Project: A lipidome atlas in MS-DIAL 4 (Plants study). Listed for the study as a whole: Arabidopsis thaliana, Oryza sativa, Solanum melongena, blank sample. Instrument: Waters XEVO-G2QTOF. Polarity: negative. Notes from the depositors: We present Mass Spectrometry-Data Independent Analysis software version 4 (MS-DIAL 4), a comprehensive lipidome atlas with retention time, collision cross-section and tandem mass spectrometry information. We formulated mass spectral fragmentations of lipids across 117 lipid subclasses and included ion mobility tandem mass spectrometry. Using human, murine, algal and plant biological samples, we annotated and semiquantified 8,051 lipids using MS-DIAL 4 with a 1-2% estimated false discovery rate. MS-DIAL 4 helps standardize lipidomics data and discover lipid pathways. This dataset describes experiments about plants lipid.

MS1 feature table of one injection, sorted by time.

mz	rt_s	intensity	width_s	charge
1117.7438	401	2.5e2	2	-
116.9255	401	4.1e2	1	-
136.0493	401	3.2e2	6	-
121.0430	401	2.4e2	1	-
124.0506	401	4.8e2	6	-
144.9267	401	4.1e2	2	-
878.6697	402	4.5e2	4	-
219.8469	402	3.1e2	2	-
1076.7509	402	2.9e2	2	-
981.7636	402	5.0e2	3	1
1021.7810	402	4.6e2	4	-
1062.7918	402	2.9e2	3	-
156.9827	402	2.5e2	3	-
937.5389	402	3.9e2	2	-
121.0395	402	5.4e2	2	-
127.0508	402	2.7e2	5	-
485.2850	402	2.6e2	3	-
142.8822	403	4.4e2	4	-
877.6694	403	6.7e2	3	-
162.8956	403	2.4e2	2	-
145.9322	404	3.1e2	1	-
111.0180	404	2.8e2	2	-
696.4768	404	5.2e2	2	-
1019.7787	404	4.6e2	2	-
1058.8067	404	2.7e2	3	-
231.9309	404	4.3e2	2	-
255.8184	404	3.9e2	3	-
245.9433	404	3.3e2	2	-
199.8080	404	2.9e2	3	-
201.9536	404	2.4e2	2	-
1085.7794	405	5.7e2	5	-
1010.7936	405	4.6e2	4	-
913.7267	405	2.8e2	2	-
136.0525	405	4.4e2	4	-
1106.7439	405	2.8e2	2	-
159.9741	405	6.8e2	3	-
1045.7581	405	3.4e2	4	-
1070.7789	406	5.7e2	4	-
669.4600	406	4.5e2	2	-
1044.7641	406	2.8e2	4	-
